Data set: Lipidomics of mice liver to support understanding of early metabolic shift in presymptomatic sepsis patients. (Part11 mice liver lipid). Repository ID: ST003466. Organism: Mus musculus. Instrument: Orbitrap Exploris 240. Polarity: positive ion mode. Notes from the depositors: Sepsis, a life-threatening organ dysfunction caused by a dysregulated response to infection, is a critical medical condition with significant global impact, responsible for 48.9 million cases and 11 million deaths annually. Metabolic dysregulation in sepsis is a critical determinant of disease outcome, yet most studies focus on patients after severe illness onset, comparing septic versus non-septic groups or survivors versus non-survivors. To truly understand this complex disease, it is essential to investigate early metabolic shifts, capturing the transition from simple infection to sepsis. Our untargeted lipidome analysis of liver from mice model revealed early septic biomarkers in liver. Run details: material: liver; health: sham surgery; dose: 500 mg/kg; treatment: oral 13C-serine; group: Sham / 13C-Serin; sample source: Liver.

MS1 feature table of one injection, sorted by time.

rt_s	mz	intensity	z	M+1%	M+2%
802	496.421	2.3e5	-	-	-
802	820.605	2.1e5	2	146	-
803	802.633	1.4e6	1	52	14
803	1044.204	8.9e5	-	-	-
803	1100.266	7.3e5	1	99	-
803	772.583	6.0e5	1	52	-
803	794.922	4.0e5	-	-	-
803	1191.316	3.8e5	1	91	72
803	997.140	3.6e5	-	-	-
803	761.008	3.5e5	-	-	-
803	997.341	3.4e5	-	-	-
803	1256.679	3.3e5	-	-	-
803	1072.234	3.3e5	1	103	86
803	1190.315	3.1e5	-	-	-
803	904.672	2.9e5	-	-	-
803	1256.427	2.8e5	-	-	-
803	840.650	2.3e5	-	-	-
803	725.977	2.2e5	-	-	-
803	836.954	1.7e5	-	-	-
804	780.590	6.1e5	1	71	-
804	1134.254	5.7e5	-	-	-
804	1008.748	4.4e5	1	52	-
804	748.621	3.8e5	-	-	-
804	1008.949	3.7e5	-	-	-
804	1241.919	3.7e5	-	-	-
804	1009.152	3.4e5	-	-	-
804	791.587	3.3e5	-	-	-
804	653.512	2.9e5	-	-	-
804	843.796	2.6e5	-	-	-
804	1198.135	2.0e5	-	-	-
804	804.592	9.1e5	-	-	-
804	684.505	5.6e5	-	-	-
804	669.534	3.0e5	-	-	-
804	1285.701	2.9e5	-	-	-
804	734.123	2.7e5	-	-	-
804	778.800	2.6e5	-	-	-
804	742.414	2.4e5	-	-	-
804	997.745	2.3e5	-	-	-
804	853.135	2.3e5	2	113	-
804	220.935	2.3e5	-	-	-
804	846.504	2.1e5	-	-	-
804	1270.939	2.1e5	-	-	-
804	820.499	1.7e5	-	-	-
804	1250.283	1.6e5	1	107	-
804	1197.218	1.6e5	-	-	-
805	744.206	4.9e5	1	60	46
805	1032.166	4.4e5	-	-	-
805	1043.774	3.7e5	-	-	-
805	1031.967	3.2e5	-	-	-
805	1020.556	2.9e5	-	-	-
805	1271.187	2.8e5	-	-	-
805	1032.366	2.8e5	-	-	-
805	872.985	2.6e5	-	-	-
805	872.817	2.4e5	-	-	-
805	733.981	2.3e5	-	-	-
805	1031.764	2.3e5	-	-	-
805	1256.929	2.3e5	-	-	-
805	1169.616	1.9e5	-	-	-
805	1194.222	1.9e5	1	119	-
805	1044.375	1.3e5	-	-	-
806	1043.975	2.7e5	-	-	-
806	862.976	2.5e5	3	113	-
806	701.525	2.1e5	-	-	-
806	734.265	2.0e5	-	-	-
806	873.151	1.9e5	-	-	-
806	1055.786	1.6e5	-	-	-
806	418.880	1.4e5	-	-	-
806	1020.959	1.4e5	-	-	-
806	1066.993	3.7e5	-	-	-
806	892.333	3.3e5	-	-	-
806	1055.383	2.7e5	-	-	-
806	767.289	2.6e5	-	-	-
806	1329.481	2.1e5	-	-	-
806	1285.448	2.0e5	2	145	-
806	1079.001	2.0e5	-	-	-
806	767.004	1.7e5	-	-	-
806	742.558	1.6e5	-	-	-
807	1054.984	3.0e5	1	54	-
807	1055.183	2.7e5	-	-	-
807	902.006	2.5e5	-	-	-
807	985.935	2.4e5	-	-	-
807	882.324	2.2e5	-	-	-
807	1066.591	2.1e5	-	-	-
807	758.999	2.1e5	-	-	-
807	775.435	1.9e5	-	-	-
807	1067.392	1.7e5	-	-	-
807	1314.469	1.7e5	2	134	-
807	882.157	1.7e5	3	116	-
808	690.567	4.0e5	1	55	-
808	774.636	3.8e5	1	57	-
808	1078.399	3.8e5	-	-	-
808	1090.208	3.2e5	-	-	-
808	1078.599	3.0e5	-	-	-
808	1066.791	2.8e5	-	-	-
808	1067.192	2.7e5	-	-	-
808	695.524	2.5e5	-	-	-
808	1078.199	2.4e5	-	-	-
808	767.146	2.4e5	-	-	-
808	1055.584	2.4e5	-	-	-
808	1089.806	2.3e5	1	62	-
808	1090.610	2.2e5	-	-	-
808	1329.232	2.2e5	-	-	-
808	759.142	2.2e5	-	-	-
808	282.905	2.0e5	-	-	-
808	783.873	1.8e5	-	-	-
808	1314.720	1.8e5	-	-	-
808	1343.741	1.6e5	-	-	-
808	1358.001	1.6e5	-	-	-
808	775.867	1.6e5	-	-	-
808	1078.801	3.5e5	-	-	-
808	1101.819	3.5e5	-	-	-
808	901.839	2.5e5	-	-	-
808	1101.415	2.4e5	-	-	-
808	278.893	2.3e5	-	-	-
808	775.723	2.1e5	-	-	-
808	750.419	2.1e5	-	-	-
808	792.307	2.0e5	-	-	-
808	1343.492	2.0e5	-	-	-
808	783.730	1.5e5	-	-	-
809	786.307	5.8e5	1	60	60
809	1026.283	4.7e5	1	101	73
809	1102.017	3.4e5	-	-	-
809	921.185	3.3e5	-	-	-
809	602.549	3.2e5	-	-	-
809	989.188	3.1e5	-	-	-
809	931.026	2.5e5	-	-	-
809	1113.425	2.4e5	-	-	-
809	911.678	2.2e5	-	-	-
809	921.017	2.2e5	3	117	-
809	562.556	1.8e5	-	-	-
809	833.618	1.6e5	-	-	-
809	1358.252	1.6e5	-	-	-
809	792.164	1.6e5	-	-	-
809	686.202	1.3e5	-	-	-
809	1040.299	1.4e6	1	91	89
809	1012.268	8.4e5	1	82	85
809	991.189	4.2e5	1	62	-
809	990.186	4.2e5	-	-	-
809	580.567	3.7e5	1	59	-
809	1005.166	3.5e5	1	87	108
809	1101.616	3.4e5	-	-	-
809	1113.224	2.9e5	-	-	-
809	1124.833	2.6e5	-	-	-
809	1090.408	2.6e5	-	-	-
809	1125.435	2.4e5	-	-	-
809	1401.783	2.3e5	-	-	-
809	1113.625	2.2e5	-	-	-
809	792.452	2.1e5	-	-	-
809	940.533	2.0e5	-	-	-
809	941.706	1.5e5	-	-	-
809	968.212	1.3e5	-	-	-
809	940.867	1.3e5	-	-	-
809	226.951	1.3e5	-	-	-
810	569.433	7.1e5	1	35	-
810	576.535	5.1e5	1	41	-
810	950.206	3.3e5	-	-	-
810	1136.642	3.1e5	-	-	-
810	808.606	2.4e5	-	-	-
810	1148.651	2.4e5	-	-	-
810	792.021	2.3e5	-	-	-
810	969.214	2.2e5	3	104	-
810	959.882	2.1e5	-	-	-
810	950.039	2.0e5	-	-	-
810	800.312	1.8e5	-	-	-
810	940.367	1.6e5	3	170	-
810	687.444	1.5e5	-	-	-
810	1148.049	1.5e5	-	-	-
811	629.512	1.3e6	1	40	13
811	824.653	9.0e5	1	52	-
811	969.733	3.8e5	1	41	-
811	1136.440	3.6e5	-	-	-
811	1125.032	3.1e5	-	-	-
811	1159.858	2.7e5	-	-	-
811	808.890	2.6e5	-	-	-
811	850.671	2.5e5	1	79	-
811	475.415	2.5e5	-	-	-
811	817.327	2.3e5	-	-	-
811	1171.668	2.2e5	-	-	-
811	1159.656	2.2e5	-	-	-
811	1148.251	2.2e5	-	-	-
811	979.061	2.1e5	-	-	-
811	959.714	2.1e5	-	-	-
811	1125.234	2.1e5	-	-	-
811	816.896	1.9e5	-	-	-
811	1136.842	1.8e5	-	-	-
811	730.575	1.8e5	-	-	-
811	930.691	1.6e5	-	-	-
811	558.421	1.5e5	-	-	-
811	624.556	1.2e6	1	43	9
811	645.486	7.1e5	1	40	22
811	590.551	2.9e5	1	50	-
811	982.329	2.3e5	-	-	-
811	825.474	2.0e5	-	-	-
811	666.604	1.7e5	-	-	-
811	1182.876	1.7e5	-	-	-
812	714.602	1.2e6	1	49	-
812	952.301	4.0e5	1	73	75
812	1160.262	1.9e5	-	-	-
812	1020.844	1.6e5	-	-	-
813	728.619	7.9e5	1	49	-
813	614.551	5.2e5	1	48	-
813	523.451	3.5e5	1	35	-
813	742.633	2.5e5	-	-	-
813	586.520	2.4e5	-	-	-
813	541.462	1.9e5	-	-	-
813	746.310	1.9e5	-	-	-
813	794.643	1.9e5	-	-	-
813	1059.258	1.4e5	-	-	-
813	988.903	1.4e5	3	256	-
813	716.437	1.3e5	-	-	-
813	1250.283	1.3e5	-	-	-
813	733.515	9.6e5	1	50	-
813	563.443	4.0e5	1	43	-
813	740.617	4.0e5	-	-	-
813	753.564	2.9e5	-	-	-
813	350.254	1.4e5	-	-	-
813	419.316	1.3e5	-	-	-
814	1022.380	8.9e5	1	102	84
814	994.348	6.4e5	1	100	107
814	1013.267	5.5e5	-	-	-
814	1008.351	5.1e5	1	71	-
814	1137.252	5.0e5	-	-	-
814	692.617	2.7e5	-	-	-
814	754.634	2.3e5	-	-	-
814	614.484	1.8e5	-	-	-
814	789.580	1.8e5	-	-	-
814	356.910	1.7e5	-	-	-
815	650.572	1.5e6	1	48	15
815	982.258	1.1e6	1	96	-
815	671.501	9.5e5	1	57	-
815	678.602	3.3e5	-	-	-
815	780.591	7.5e5	1	57	-
815	1135.255	6.9e5	-	-	-
815	716.618	5.0e5	-	-	-
815	893.622	4.2e5	1	67	85
815	701.409	4.1e5	1	63	-
815	1039.630	3.1e5	-	-	-
815	760.582	2.7e5	-	-	-
815	274.274	2.1e5	-	-	-
816	851.639	1.4e6	1	68	44
816	903.655	1.1e6	1	67	-
816	1167.255	1.1e6	1	92	98
816	965.624	6.5e5	-	-	-
816	897.635	5.7e5	1	38	-
816	951.636	5.5e5	-	-	-
816	338.342	4.7e5	-	-	-
816	978.761	3.7e5	-	-	-
816	920.642	3.6e5	-	-	-
816	778.914	3.3e5	-	-	-
816	359.028	2.9e5	-	-	-
816	299.062	2.7e5	-	-	-
816	826.665	2.5e5	-	-	-
816	685.204	2.4e5	-	-	-
816	822.658	2.4e5	-	-	-
816	553.407	2.3e5	-	-	-
816	811.102	2.0e5	-	-	-
816	371.101	1.8e5	-	-	-
817	1187.352	1.2e6	-	-	-
817	203.086	9.9e5	-	-	-
817	800.654	8.8e5	1	57	-
817	1112.289	5.7e5	-	-	-
817	810.604	4.7e5	-	-	-
817	652.550	4.4e5	-	-	-
817	426.319	4.3e5	2	66	-
817	964.780	4.1e5	-	-	-
817	971.643	3.9e5	-	-	-
817	512.415	3.7e5	-	-	-
817	840.118	3.5e5	-	-	-
817	804.486	3.5e5	-	-	-
817	227.452	3.3e5	-	-	-
817	933.631	3.1e5	-	-	-
817	786.602	3.0e5	-	-	-
817	891.664	2.6e5	-	-	-
817	572.437	2.4e5	-	-	-
817	614.409	2.3e5	-	-	-
817	426.342	2.0e5	-	-	-
817	1173.338	6.0e5	-	-	-
817	826.627	5.0e5	-	-	-
817	825.622	4.1e5	-	-	-
817	355.070	3.7e5	-	-	-
817	871.623	3.5e5	-	-	-
817	696.649	3.4e5	-	-	-
817	440.358	3.2e5	-	-	-
817	665.497	3.1e5	-	-	-
817	425.363	2.4e5	-	-	-
817	394.353	2.2e5	-	-	-
818	924.269	1.2e6	1	85	94
818	877.637	5.6e5	1	55	-
818	790.632	4.5e5	-	-	-
818	838.628	2.2e5	-	-	-
818	836.622	2.1e5	-	-	-
819	1136.252	1.0e6	-	-	-
819	723.531	8.6e5	-	-	-
819	1134.254	8.2e5	-	-	-
819	814.284	7.4e5	-	-	-
819	693.568	6.7e5	-	-	-
819	815.285	6.7e5	1	74	43
819	1138.251	3.4e5	-	-	-
819	719.558	2.1e5	-	-	-
819	721.453	1.8e5	-	-	-
819	649.454	1.4e5	-	-	-
819	628.588	5.9e5	1	41	-
819	1192.314	5.1e5	1	63	56
819	659.483	4.1e5	1	61	-
819	1190.317	4.0e5	-	-	-
819	653.467	3.0e5	-	-	-
819	683.522	2.5e5	-	-	-
819	716.523	1.4e5	-	-	-
820	678.567	4.5e5	1	47	-
820	651.532	1.4e5	-	-	-
820	1186.018	1.4e6	1	77	39
820	842.664	3.7e5	1	50	-
820	684.239	3.6e5	1	55	37
820	742.633	1.8e5	-	-	-
820	1132.273	1.5e5	1	105	-
821	742.282	3.1e5	1	67	-
821	614.484	1.7e5	-	-	-
821	543.340	1.4e5	-	-	-
822	1387.193	3.1e5	1	100	89
822	1443.257	2.8e5	1	76	53
822	1229.012	2.8e5	-	-	-
822	782.606	2.3e5	-	-	-
822	1279.958	1.7e5	-	-	-
822	595.530	9.7e5	1	53	-
822	313.274	8.7e5	1	19	-
822	669.620	6.1e5	1	25	-
822	679.481	5.4e5	-	-	-
822	747.469	3.4e5	-	-	-
822	675.470	2.6e5	1	68	-
822	1386.192	2.2e5	-	-	-
822	1442.256	1.7e5	-	-	-
822	788.477	1.7e5	-	-	-
822	816.459	1.6e5	-	-	-
822	790.588	1.3e5	-	-	-
822	590.551	1.3e5	-	-	-
823	1262.049	1.3e6	1	94	-
823	704.582	4.3e5	1	63	-
823	665.461	3.8e5	1	25	-
823	610.184	2.8e5	-	-	-
823	674.609	2.5e5	1	59	-
824	718.634	7.0e5	1	57	-
824	1353.207	6.3e5	1	80	67
824	1352.203	4.0e5	-	-	-
824	760.644	3.8e5	1	56	-
824	341.305	3.7e5	-	-	-
824	523.451	2.9e5	1	43	-
824	1296.146	2.8e5	1	115	-
824	686.550	2.3e5	-	-	-
824	978.353	1.9e5	-	-	-
824	740.553	1.8e5	-	-	-
824	746.629	1.8e5	1	60	-
824	498.452	1.7e5	-	-	-
824	565.354	1.6e5	-	-	-
824	992.738	1.5e5	-	-	-
824	688.585	1.1e6	1	47	-
824	1288.065	8.5e5	1	92	52
824	1299.143	4.3e5	-	-	-
824	936.749	2.3e5	-	-	-
824	729.500	2.3e5	-	-	-
824	732.614	2.2e5	-	-	-
824	760.462	2.1e5	-	-	-
824	566.570	1.6e5	-	-	-
824	1020.843	1.4e5	-	-	-
825	693.567	1.2e6	1	44	-
825	980.332	7.1e5	1	81	80
825	623.501	2.5e5	-	-	-
825	866.663	2.2e5	-	-	-
825	611.185	1.7e5	-	-	-
825	238.099	1.6e5	-	-	-
825	541.461	1.5e5	-	-	-
825	682.179	1.5e5	-	-	-
825	406.120	1.5e5	-	-	-
825	778.583	1.3e5	-	-	-
825	202.083	1.3e5	-	-	-
825	236.168	1.3e5	-	-	-
826	621.545	1.5e6	1	41	13
826	711.515	9.4e5	1	57	18
826	705.497	7.0e5	-	-	-
826	1134.256	5.5e5	-	-	-
826	706.498	5.2e5	-	-	-
826	773.485	5.0e5	1	46	23
826	953.304	4.7e5	1	72	49
826	714.602	4.4e5	1	40	27
826	952.301	4.3e5	-	-	-
826	701.486	4.3e5	1	57	-
826	1190.313	3.9e5	1	103	104
826	841.472	2.8e5	-	-	-
826	968.315	2.7e5	-	-	-
826	1281.042	2.6e5	-	-	-
826	691.508	2.4e5	-	-	-
826	690.567	2.3e5	-	-	-
826	652.588	2.1e5	-	-	-
826	779.501	2.1e5	-	-	-
826	755.553	1.6e5	-	-	-
826	224.128	4.2e5	-	-	-
826	728.499	3.5e5	-	-	-
826	1241.176	3.4e5	-	-	-
826	719.558	2.3e5	-	-	-
826	396.332	1.7e5	-	-	-
826	698.592	1.7e5	-	-	-
